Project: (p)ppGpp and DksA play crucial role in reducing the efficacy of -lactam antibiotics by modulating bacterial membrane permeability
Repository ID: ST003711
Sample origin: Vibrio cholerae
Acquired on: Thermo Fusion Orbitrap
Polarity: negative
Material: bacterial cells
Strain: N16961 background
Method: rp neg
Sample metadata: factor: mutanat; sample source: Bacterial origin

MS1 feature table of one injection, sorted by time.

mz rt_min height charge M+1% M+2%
295.974 1.20 6.9e3 - - -
512.960 1.20 4.6e3 - - -
191.931 1.20 4.3e3 - - -
135.031 1.20 4.0e3 - - -
90.993 1.23 2.0e4 - - -
490.817 1.23 1.8e4 - - -
91.014 1.23 1.2e4 - - -
91.014 1.23 1.1e4 - - -
208.935 1.23 8.6e3 - - -
240.074 1.23 7.4e3 - - -
256.951 1.23 6.6e3 - - -
292.987 1.23 5.0e3 - - -
274.859 1.23 3.7e3 - - -
511.792 1.23 3.2e3 - - -
146.983 1.26 2.6e4 - - -
283.929 1.26 1.7e4 - - -
218.982 1.26 1.4e4 - - -
223.918 1.26 1.4e4 - - -
188.949 1.26 1.3e4 - - -
311.099 1.26 9.9e3 - - -
301.935 1.26 8.4e3 - - -
273.901 1.26 6.9e3 - - -
208.983 1.26 6.7e3 - - -
217.883 1.26 5.1e3 - - -
215.886 1.29 2.6e4 - - -
234.062 1.29 2.3e4 - - -
204.993 1.29 1.9e4 - - -
201.038 1.29 1.8e4 - - -
190.950 1.29 1.4e4 - - -
308.073 1.29 1.3e4 - - -
189.957 1.29 1.3e4 - - -
224.999 1.29 1.0e4 - - -
229.953 1.29 1.0e4 - - -
171.947 1.29 9.3e3 - - -
148.980 1.29 8.1e3 - - -
176.998 1.29 7.5e3 - - -
409.052 1.29 6.9e3 - - -
358.988 1.29 6.6e3 - - -
361.996 1.29 5.1e3 - - -
114.934 1.32 2.7e4 - - -
